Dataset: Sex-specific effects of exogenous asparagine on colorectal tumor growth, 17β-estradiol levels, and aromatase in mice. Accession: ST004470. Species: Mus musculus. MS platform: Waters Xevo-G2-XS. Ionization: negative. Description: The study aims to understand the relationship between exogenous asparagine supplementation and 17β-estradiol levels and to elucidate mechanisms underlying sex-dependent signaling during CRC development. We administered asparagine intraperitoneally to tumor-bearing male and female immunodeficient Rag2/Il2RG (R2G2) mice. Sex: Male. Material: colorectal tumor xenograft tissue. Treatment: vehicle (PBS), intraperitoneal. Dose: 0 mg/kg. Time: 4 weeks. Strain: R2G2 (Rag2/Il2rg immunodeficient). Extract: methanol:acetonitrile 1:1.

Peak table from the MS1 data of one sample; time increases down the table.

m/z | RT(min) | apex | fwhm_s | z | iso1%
726.015 | 7.11 | 2.0e3 | 2 | 1 | 33
704.040 | 7.12 | 1.6e3 | 4 | 1 | 29
196.923 | 7.12 | 1.1e3 | 4 | - | -
748.003 | 7.12 | 9.4e2 | 6 | - | -
540.051 | 7.12 | 9.3e2 | 5 | 1 | 25
487.569 | 7.13 | 1.3e3 | 5 | 2 | 43
564.122 | 7.13 | 1.1e3 | 6 | - | -
494.049 | 7.13 | 1.4e3 | 5 | - | -
384.982 | 7.13 | 9.4e2 | 5 | - | -
302.531 | 7.14 | 4.6e3 | 4 | 2 | 18
344.037 | 7.14 | 1.4e3 | 4 | 2 | 28
494.040 | 7.14 | 1.2e3 | 2 | - | -
487.575 | 7.14 | 1.2e3 | 5 | - | -
606.326 | 7.14 | 1.8e3 | 3 | - | -
628.051 | 7.15 | 4.9e3 | 5 | 1 | 20
563.120 | 7.15 | 4.5e3 | 6 | - | -
963.113 | 7.15 | 1.5e3 | 4 | 1 | 51
963.122 | 7.16 | 1.5e3 | 5 | - | -
326.977 | 7.17 | 6.6e3 | 6 | - | -
322.043 | 7.17 | 2.3e3 | 5 | - | -
210.999 | 7.17 | 9.4e2 | 8 | - | -
323.027 | 7.19 | 7.8e3 | 6 | - | -
229.009 | 7.19 | 6.8e3 | 7 | 1 | 6
420.995 | 7.19 | 1.9e3 | 5 | - | -
158.923 | 7.19 | 1.2e3 | 4 | - | -
255.229 | 7.19 | 1.1e3 | 17 | - | -
459.028 | 7.19 | 1.4e3 | 4 | - | -
535.033 | 7.20 | 9.4e2 | 4 | - | -
650.060 | 7.22 | 1.4e3 | 5 | 1 | 31
324.530 | 7.22 | 9.1e2 | 3 | - | -
487.099 | 7.24 | 1.9e3 | 5 | - | -
324.525 | 7.24 | 9.2e2 | 4 | - | -
428.025 | 7.25 | 2.6e3 | 4 | - | -
476.055 | 7.25 | 1.2e3 | 4 | 1 | 17
547.116 | 7.25 | 9.5e2 | 5 | 1 | 28
341.108 | 7.26 | 2.8e3 | 8 | 1 | 16
602.139 | 7.26 | 2.2e3 | 6 | 1 | 32
236.899 | 7.26 | 1.1e3 | 3 | - | -
585.074 | 7.26 | 1.0e3 | 4 | 1 | 21
618.080 | 7.26 | 9.5e2 | 4 | 1 | 21
255.232 | 7.26 | 9.0e2 | 4 | - | -
497.100 | 7.27 | 4.8e3 | 4 | 1 | 22
613.138 | 7.27 | 2.4e3 | 4 | 1 | 28
383.118 | 7.27 | 2.2e3 | 8 | 1 | 22
161.043 | 7.27 | 1.1e3 | 8 | - | -
563.180 | 7.27 | 4.1e3 | 8 | 1 | 32
699.112 | 7.27 | 1.7e3 | 5 | 1 | 20
940.088 | 7.27 | 1.5e3 | 3 | 1 | 38
434.845 | 7.27 | 1.0e3 | 12 | - | -
362.048 | 7.28 | 1.1e3 | 7 | - | -
549.165 | 7.28 | 2.6e3 | 8 | 1 | 25
236.902 | 7.29 | 1.3e3 | 4 | - | -
496.060 | 7.29 | 1.1e3 | 5 | 2 | 48
300.046 | 7.29 | 3.7e3 | 10 | - | -
621.082 | 7.31 | 1.5e3 | 5 | - | -
480.564 | 7.31 | 7.7e3 | 4 | 2 | 47
229.012 | 7.31 | 3.1e3 | 3 | - | -
962.130 | 7.31 | 2.0e3 | 4 | 1 | 43
176.933 | 7.32 | 3.9e3 | 12 | - | -
273.036 | 7.32 | 1.8e3 | 6 | - | -
96.968 | 7.33 | 4.4e3 | 17 | - | -
291.987 | 7.34 | 1.9e3 | 5 | - | -
292.924 | 7.34 | 1.6e3 | 5 | - | -
467.088 | 7.35 | 7.9e3 | 5 | 1 | 20
500.567 | 7.37 | 1.1e3 | 4 | 2 | 43
168.989 | 7.37 | 2.4e3 | 5 | - | -
303.081 | 7.38 | 2.0e3 | 5 | - | -
285.072 | 7.38 | 2.0e3 | 2 | 1 | 16
255.232 | 7.38 | 9.5e2 | 2 | - | -
178.882 | 7.39 | 9.3e2 | 9 | - | -
458.029 | 7.39 | 1.9e3 | 4 | 1 | 15
196.892 | 7.39 | 1.3e3 | 10 | 1 | 18
481.057 | 7.40 | 1.9e3 | 5 | - | -
236.899 | 7.40 | 1.5e3 | 10 | - | -
334.876 | 7.40 | 9.7e2 | 11 | - | -
414.844 | 7.40 | 9.4e2 | 9 | - | -
194.943 | 7.40 | 2.8e3 | 5 | - | -
292.920 | 7.40 | 2.1e3 | 12 | - | -
453.074 | 7.43 | 3.3e3 | 5 | 1 | 23
939.107 | 7.44 | 2.1e3 | 5 | 1 | 39
554.119 | 7.44 | 9.2e2 | 5 | - | -
255.229 | 7.46 | 1.1e3 | 10 | - | -
652.076 | 7.46 | 9.6e2 | 3 | 1 | 29
259.021 | 7.48 | 3.6e3 | 6 | - | -
238.889 | 7.48 | 1.3e3 | 12 | - | -
281.028 | 7.49 | 8.9e2 | 4 | - | -
78.958 | 7.50 | 6.0e3 | 21 | - | -
322.043 | 7.50 | 5.5e3 | 6 | 1 | 13
354.059 | 7.50 | 2.0e3 | 4 | - | -
237.985 | 7.50 | 1.4e3 | 4 | - | -
490.057 | 7.52 | 1.9e3 | 7 | - | -
629.133 | 7.52 | 1.2e3 | 4 | 1 | 34
979.117 | 7.53 | 1.6e3 | 6 | 1 | 42
384.982 | 7.55 | 1.3e3 | 4 | - | -
426.020 | 7.55 | 6.5e3 | 5 | 1 | 15
458.038 | 7.57 | 1.0e3 | 7 | - | -
362.048 | 7.57 | 2.5e3 | 6 | 1 | 17
154.973 | 7.58 | 7.4e3 | 4 | - | -
457.537 | 7.58 | 2.1e3 | 6 | 1 | 17
166.974 | 7.58 | 1.2e3 | 4 | - | -
252.951 | 7.59 | 9.9e2 | 5 | - | -
469.060 | 7.60 | 2.6e3 | 6 | 2 | 38
310.954 | 7.60 | 1.8e3 | 3 | - | -
938.124 | 7.60 | 1.3e3 | 5 | 1 | 45
468.557 | 7.61 | 6.0e3 | 5 | 1 | 16
259.021 | 7.62 | 4.2e3 | 5 | 1 | 9
275.087 | 7.63 | 4.8e3 | 5 | 1 | 12
489.562 | 7.65 | 1.3e3 | 5 | 2 | 33
255.229 | 7.65 | 9.5e2 | 15 | - | -
482.099 | 7.65 | 5.4e3 | 5 | 1 | 20
978.128 | 7.67 | 9.5e2 | 5 | - | -
261.068 | 7.67 | 1.2e3 | 5 | - | -
488.561 | 7.68 | 7.6e3 | 5 | - | -
289.030 | 7.69 | 1.5e3 | 2 | - | -
477.539 | 7.70 | 5.4e3 | 5 | 2 | 37
248.968 | 7.70 | 2.0e3 | 2 | - | -
229.046 | 7.71 | 9.6e2 | 3 | - | -
173.007 | 7.72 | 2.7e3 | 18 | - | -
228.061 | 7.72 | 2.3e3 | 10 | - | -
165.038 | 7.73 | 1.3e3 | 24 | - | -
242.077 | 7.73 | 4.8e3 | 9 | - | -
182.057 | 7.73 | 1.6e3 | 10 | - | -
280.033 | 7.73 | 1.4e3 | 11 | - | -
645.581 | 7.74 | 3.0e3 | 4 | 2 | 59
457.044 | 7.75 | 2.4e3 | 4 | 2 | 42
389.127 | 7.77 | 1.3e3 | 4 | 1 | 18
732.335 | 7.78 | 9.0e2 | 2 | - | -
198.998 | 7.79 | 1.0e3 | 3 | - | -
604.067 | 7.79 | 2.2e3 | 4 | - | -
731.832 | 7.79 | 1.2e3 | 4 | - | -
495.099 | 7.80 | 1.5e3 | 3 | 2 | 37
1088.649 | 7.80 | 1.0e3 | 3 | - | -
477.547 | 7.81 | 2.6e3 | 5 | 2 | 40
645.092 | 7.82 | 2.4e3 | 4 | 2 | 62
477.047 | 7.82 | 7.2e3 | 4 | - | -
634.073 | 7.83 | 6.3e3 | 6 | 2 | 47
111.007 | 7.84 | 7.6e3 | 13 | 1 | 6
610.112 | 7.86 | 4.0e3 | 3 | 1 | 26
668.076 | 7.87 | 2.2e3 | 3 | 1 | 21
640.580 | 7.87 | 1.4e3 | 4 | 2 | 53
479.111 | 7.88 | 1.3e3 | 3 | - | -
633.575 | 7.88 | 7.6e3 | 3 | - | -
387.116 | 7.88 | 2.4e3 | 5 | - | -
255.232 | 7.88 | 9.3e2 | 4 | - | -
476.556 | 7.89 | 4.3e3 | 3 | - | -
477.541 | 7.89 | 1.1e3 | 2 | - | -
623.054 | 7.90 | 1.3e3 | 3 | - | -
425.079 | 7.91 | 5.3e3 | 5 | 1 | 20
763.188 | 7.92 | 1.6e3 | 5 | - | -
496.560 | 7.93 | 3.0e3 | 3 | 1 | 22
725.232 | 7.93 | 2.2e3 | 4 | 1 | 35
240.048 | 7.93 | 4.4e3 | 4 | - | -
711.217 | 7.93 | 1.3e3 | 4 | 1 | 43
653.085 | 7.95 | 6.6e3 | 3 | - | -
497.061 | 7.95 | 3.9e3 | 3 | 1 | 19
505.986 | 7.96 | 3.0e3 | 3 | - | -
805.598 | 7.96 | 1.5e3 | 3 | 2 | 52
582.116 | 7.96 | 1.5e3 | 3 | - | -
673.088 | 7.96 | 1.1e3 | 3 | 2 | 54
810.107 | 7.96 | 1.0e3 | 4 | 2 | 67
621.571 | 7.98 | 6.0e3 | 3 | - | -
639.138 | 7.99 | 2.9e3 | 3 | 1 | 30
623.058 | 7.99 | 1.8e3 | 4 | - | -
426.020 | 7.99 | 1.6e3 | 4 | - | -
238.889 | 8.00 | 7.4e3 | 3 | - | -
610.548 | 8.00 | 2.8e3 | 3 | 1 | 20
654.078 | 8.00 | 1.2e3 | 3 | - | -
652.169 | 8.01 | 7.6e3 | 2 | 1 | 25
621.078 | 8.01 | 2.8e3 | 2 | - | -
641.079 | 8.03 | 3.0e3 | 4 | - | -
661.577 | 8.04 | 7.2e3 | 3 | 2 | 57
255.229 | 8.04 | 1.1e3 | 12 | - | -
498.054 | 8.04 | 1.1e3 | 3 | - | -
654.146 | 8.04 | 1.0e3 | 2 | - | -
643.075 | 8.04 | 9.0e2 | 3 | - | -
610.057 | 8.04 | 1.5e3 | 3 | - | -
554.122 | 8.04 | 9.7e2 | 3 | - | -
818.106 | 8.05 | 5.1e3 | 3 | 2 | 67
482.960 | 8.06 | 1.9e3 | 3 | - | -
306.071 | 8.06 | 3.1e3 | 3 | - | -
661.083 | 8.06 | 3.0e3 | 2 | - | -
667.063 | 8.06 | 1.9e3 | 2 | 1 | 39
709.119 | 8.06 | 1.3e3 | 3 | 1 | 33
813.100 | 8.06 | 9.1e2 | 5 | - | -
817.608 | 8.07 | 2.2e3 | 3 | - | -
272.086 | 8.07 | 1.6e3 | 3 | - | -
304.060 | 8.07 | 1.2e3 | 3 | - | -
611.397 | 8.07 | 1.0e3 | 1 | - | -
630.061 | 8.07 | 6.1e3 | 3 | 2 | 49
633.123 | 8.07 | 3.4e3 | 4 | 1 | 29
798.100 | 8.08 | 1.6e3 | 4 | 2 | 72
833.109 | 8.08 | 1.1e3 | 2 | 2 | 66
255.232 | 8.08 | 9.8e2 | 4 | - | -
786.588 | 8.08 | 2.4e3 | 3 | 1 | 58
131.081 | 8.08 | 1.7e3 | 10 | - | -
775.566 | 8.09 | 2.8e3 | 1 | 2 | 49
786.099 | 8.09 | 2.4e3 | 2 | - | -
629.569 | 8.09 | 5.0e3 | 2 | - | -
650.560 | 8.09 | 1.8e3 | 2 | 2 | 42
535.084 | 8.10 | 4.1e3 | 2 | 2 | 44
173.102 | 8.10 | 2.0e3 | 11 | - | -
821.108 | 8.10 | 1.2e3 | 3 | - | -
775.080 | 8.10 | 4.1e3 | 3 | - | -
649.568 | 8.10 | 2.3e3 | 2 | - | -
1129.653 | 8.10 | 1.0e3 | 2 | 1 | 62
826.102 | 8.11 | 6.7e3 | 3 | 2 | 60
982.629 | 8.11 | 3.0e3 | 2 | 2 | 82
805.607 | 8.11 | 2.4e3 | 2 | 2 | 143
649.079 | 8.12 | 1.4e3 | 3 | - | -
774.088 | 8.13 | 2.9e3 | 2 | - | -
825.611 | 8.13 | 2.7e3 | 2 | - | -
669.577 | 8.13 | 1.8e3 | 2 | 2 | 44
946.608 | 8.13 | 1.3e3 | 3 | 2 | 97
662.585 | 8.13 | 1.2e3 | 2 | - | -
794.585 | 8.13 | 3.1e3 | 3 | 2 | 86
794.097 | 8.14 | 2.6e3 | 2 | - | -
740.185 | 8.15 | 3.9e3 | 2 | 1 | 31
970.624 | 8.15 | 3.1e3 | 2 | 2 | 112
369.586 | 8.15 | 1.3e3 | 2 | - | -
763.070 | 8.15 | 1.2e3 | 3 | - | -
814.097 | 8.16 | 1.7e3 | 3 | 2 | 109
986.132 | 8.16 | 1.6e3 | 2 | 1 | 47
986.621 | 8.16 | 1.3e3 | 2 | - | -
939.600 | 8.16 | 1.2e3 | 2 | - | -
939.112 | 8.17 | 1.1e3 | 3 | - | -
762.578 | 8.17 | 9.4e2 | 2 | - | -
990.627 | 8.17 | 1.7e3 | 3 | 2 | 71
650.580 | 8.17 | 9.5e2 | 2 | - | -
959.108 | 8.18 | 2.2e3 | 2 | 2 | 82
255.232 | 8.18 | 1.1e3 | 5 | - | -
1034.492 | 8.18 | 5.6e3 | 2 | 3 | 172
1135.649 | 8.18 | 1.5e3 | 2 | - | -
776.122 | 8.18 | 1.4e3 | 1 | - | -
834.105 | 8.18 | 1.2e3 | 2 | - | -
827.264 | 8.19 | 2.6e3 | 3 | 1 | 37
782.584 | 8.19 | 2.3e3 | 2 | 2 | 71
756.758 | 8.19 | 1.1e3 | 3 | - | -
145.096 | 8.19 | 2.8e3 | 8 | - | -
782.084 | 8.19 | 1.4e3 | 1 | - | -
928.094 | 8.19 | 1.4e3 | 2 | - | -
803.078 | 8.20 | 2.5e3 | 2 | 2 | 49
978.624 | 8.20 | 1.9e3 | 3 | 2 | 73
927.104 | 8.20 | 1.2e3 | 2 | 2 | 102
946.442 | 8.20 | 2.3e3 | 3 | 2 | 61
946.199 | 8.20 | 2.0e3 | 2 | - | -
948.101 | 8.20 | 1.9e3 | 3 | - | -
999.123 | 8.20 | 1.9e3 | 2 | - | -
757.153 | 8.20 | 1.4e3 | 2 | - | -
851.624 | 8.20 | 1.0e3 | 2 | - | -
338.988 | 8.21 | 7.0e3 | 3 | 1 | 8
398.822 | 8.21 | 4.1e3 | 2 | - | -
802.091 | 8.21 | 2.8e3 | 2 | - | -
998.629 | 8.21 | 2.4e3 | 2 | 2 | 79
948.590 | 8.21 | 1.0e3 | 3 | - | -
665.415 | 8.21 | 9.2e2 | 2 | 3 | 99
947.112 | 8.21 | 3.0e3 | 2 | 2 | 82
822.588 | 8.21 | 1.1e3 | 2 | 2 | 65
631.069 | 8.21 | 1.1e3 | 3 | - | -
1123.639 | 8.22 | 1.6e3 | 2 | 2 | 74
238.892 | 8.22 | 1.2e3 | 3 | - | -
748.754 | 8.22 | 1.4e3 | 2 | 3 | 76
1163.158 | 8.23 | 1.0e3 | 1 | - | -
966.621 | 8.23 | 1.3e3 | 2 | 2 | 96
936.087 | 8.24 | 1.8e3 | 3 | 1 | 33
935.598 | 8.25 | 1.8e3 | 2 | 1 | 56
782.581 | 8.25 | 1.1e3 | 2 | 2 | 71
255.229 | 8.25 | 9.4e2 | 3 | - | -
981.465 | 8.26 | 1.5e3 | 2 | 3 | 125
1095.826 | 8.26 | 1.5e3 | 2 | - | -
201.023 | 8.26 | 1.1e3 | 70 | - | -
955.106 | 8.26 | 1.1e3 | 2 | 1 | 68
944.109 | 8.26 | 9.5e2 | 1 | 3 | 123
976.119 | 8.29 | 1.2e3 | 2 | - | -
976.799 | 8.29 | 9.8e2 | 2 | - | -
1050.666 | 8.29 | 1.2e3 | 3 | - | -
1118.187 | 8.30 | 1.0e3 | 2 | - | -
217.002 | 8.30 | 9.9e2 | 5 | - | -
625.183 | 8.32 | 1.6e3 | 3 | - | -
248.971 | 8.32 | 1.3e3 | 8 | - | -
957.779 | 8.32 | 1.2e3 | 2 | - | -
989.326 | 8.33 | 1.5e3 | 3 | - | -
1049.339 | 8.34 | 1.3e3 | 3 | 1 | 57
1059.461 | 8.36 | 1.2e3 | 3 | 1 | 49
853.764 | 8.37 | 9.3e2 | 2 | - | -
1151.374 | 8.42 | 1.7e3 | 3 | 1 | 56
656.204 | 8.49 | 1.5e3 | 3 | 2 | 53
248.971 | 8.50 | 1.2e3 | 6 | - | -
737.235 | 8.53 | 1.0e3 | 3 | 2 | 61
172.955 | 8.55 | 9.3e2 | 8 | - | -
818.259 | 8.59 | 1.1e3 | 3 | 2 | 53
248.971 | 8.62 | 1.2e3 | 3 | - | -
899.285 | 8.62 | 1.2e3 | 3 | 2 | 71
980.311 | 8.65 | 1.1e3 | 3 | 2 | 102
234.912 | 8.80 | 1.4e3 | 18 | - | -
255.229 | 8.83 | 8.9e2 | 9 | - | -
154.060 | 8.88 | 1.1e3 | 64 | - | -
174.954 | 8.97 | 9.2e2 | 3 | - | -
174.953 | 9.06 | 1.0e3 | 3 | - | -
234.912 | 9.07 | 9.3e2 | 8 | - | -
248.971 | 9.08 | 1.3e3 | 13 | - | -
248.968 | 9.19 | 1.3e3 | 3 | - | -
141.015 | 9.29 | 1.2e3 | 40 | - | -
201.023 | 9.35 | 9.7e2 | 17 | - | -
248.971 | 9.37 | 1.4e3 | 18 | - | -
272.881 | 9.41 | 1.1e3 | 5 | - | -
234.918 | 9.46 | 1.3e3 | 10 | - | -
195.904 | 9.55 | 1.1e3 | 29 | - | -
194.904 | 9.56 | 6.9e3 | 30 | - | -
272.881 | 9.58 | 1.8e3 | 5 | 1 | 22
174.953 | 9.59 | 2.0e3 | 37 | - | -
166.982 | 9.60 | 1.3e3 | 39 | - | -
116.927 | 9.60 | 9.9e2 | 30 | - | -
173.955 | 9.62 | 2.5e3 | 36 | - | -
310.900 | 9.63 | 1.0e3 | 18 | - | -
156.942 | 9.63 | 1.4e3 | 23 | - | -
886.550 | 9.63 | 1.0e3 | 8 | 1 | 86
888.623 | 9.64 | 9.7e2 | 6 | - | -
293.891 | 9.64 | 9.5e2 | 8 | - | -
885.548 | 9.65 | 1.8e3 | 5 | - | -
788.542 | 9.65 | 1.8e3 | 8 | 1 | 44
234.915 | 9.65 | 1.8e3 | 6 | - | -
294.888 | 9.65 | 1.2e3 | 6 | - | -
861.546 | 9.65 | 1.1e3 | 6 | - | -
596.523 | 9.65 | 2.2e3 | 8 | 1 | 46
863.561 | 9.65 | 1.6e3 | 7 | - | -
888.612 | 9.65 | 9.2e2 | 3 | - | -
890.634 | 9.66 | 1.8e3 | 8 | 1 | 49
889.584 | 9.66 | 1.1e3 | 7 | - | -
792.579 | 9.67 | 1.4e3 | 3 | - | -
292.890 | 9.68 | 5.1e3 | 20 | - | -
598.538 | 9.69 | 1.3e3 | 6 | - | -
536.503 | 9.69 | 1.3e3 | 8 | 1 | 39
792.571 | 9.69 | 1.5e3 | 9 | 1 | 50
256.959 | 9.69 | 1.3e3 | 21 | - | -
599.498 | 9.69 | 9.0e2 | 9 | 1 | 53
233.921 | 9.70 | 1.7e3 | 14 | - | -
716.523 | 9.70 | 1.4e3 | 11 | 1 | 43
726.539 | 9.70 | 1.1e3 | 14 | 1 | 63
178.982 | 9.70 | 1.0e3 | 23 | - | -
155.945 | 9.70 | 2.0e3 | 21 | - | -
778.562 | 9.70 | 1.5e3 | 11 | - | -
804.578 | 9.70 | 1.2e3 | 7 | - | -
293.887 | 9.70 | 1.1e3 | 10 | - | -
196.992 | 9.71 | 3.8e3 | 24 | - | -
742.534 | 9.71 | 2.9e3 | 9 | - | -
750.538 | 9.71 | 1.2e3 | 8 | 1 | 53
700.526 | 9.71 | 2.3e3 | 12 | 1 | 47
818.586 | 9.71 | 1.3e3 | 12 | - | -
844.604 | 9.71 | 1.2e3 | 11 | - | -
766.538 | 9.71 | 1.1e3 | 10 | - | -
744.552 | 9.74 | 2.6e3 | 13 | 1 | 44
265.143 | 9.75 | 1.1e3 | 3 | - | -
729.556 | 9.75 | 9.6e2 | 9 | - | -
871.693 | 9.75 | 1.1e3 | 7 | - | -
281.247 | 9.76 | 1.0e3 | 14 | - | -
274.880 | 9.76 | 2.3e3 | 15 | - | -
214.911 | 9.76 | 2.0e3 | 21 | 1 | 17
294.884 | 9.76 | 9.8e2 | 12 | - | -
283.263 | 9.77 | 1.3e3 | 8 | - | -
873.689 | 9.77 | 1.3e3 | 2 | - | -
857.676 | 9.77 | 9.2e2 | 8 | - | -
370.866 | 9.77 | 1.0e3 | 22 | - | -
646.611 | 9.78 | 2.4e3 | 11 | - | -
706.633 | 9.78 | 2.4e3 | 10 | 1 | 53
685.599 | 9.78 | 9.9e2 | 3 | - | -
620.595 | 9.79 | 1.1e3 | 11 | - | -
692.617 | 9.79 | 9.2e2 | 14 | - | -
709.609 | 9.80 | 1.9e3 | 8 | - | -
873.703 | 9.80 | 1.3e3 | 3 | 1 | 56
682.629 | 9.80 | 1.2e3 | 14 | - | -
680.616 | 9.81 | 1.3e3 | 12 | 1 | 54
647.614 | 9.81 | 1.2e3 | 8 | - | -
215.070 | 9.81 | 9.4e2 | 2 | - | -
274.880 | 9.81 | 2.0e3 | 4 | 1 | 22
293.891 | 9.81 | 9.8e2 | 3 | - | -
683.589 | 9.82 | 1.3e3 | 7 | - | -
708.648 | 9.82 | 3.8e3 | 14 | 1 | 57
859.686 | 9.83 | 1.1e3 | 15 | 1 | 59
694.632 | 9.85 | 2.1e3 | 13 | - | -
714.634 | 9.85 | 1.2e3 | 4 | - | -
711.623 | 9.85 | 4.2e3 | 11 | - | -
709.649 | 9.85 | 2.2e3 | 6 | - | -
649.630 | 9.85 | 2.1e3 | 12 | - | -
684.603 | 9.85 | 1.6e3 | 11 | - | -
685.606 | 9.85 | 1.4e3 | 8 | - | -
622.611 | 9.86 | 1.1e3 | 12 | - | -
396.863 | 9.86 | 1.4e3 | 22 | - | -
873.702 | 9.87 | 1.2e3 | 3 | - | -
695.634 | 9.88 | 1.1e3 | 18 | - | -
710.665 | 9.88 | 2.6e3 | 12 | - | -
686.612 | 9.88 | 1.3e3 | 10 | - | -
714.646 | 9.88 | 1.3e3 | 5 | 1 | 29
648.628 | 9.89 | 4.5e3 | 11 | - | -
265.147 | 9.89 | 1.3e3 | 18 | 1 | 16
713.638 | 9.90 | 2.4e3 | 10 | - | -
712.626 | 9.90 | 2.0e3 | 10 | - | -
650.641 | 9.90 | 3.1e3 | 11 | 1 | 43
255.229 | 9.91 | 1.4e3 | 19 | - | -
119.015 | 9.94 | 1.1e3 | 14 | - | -
651.639 | 9.94 | 1.0e3 | 5 | - | -
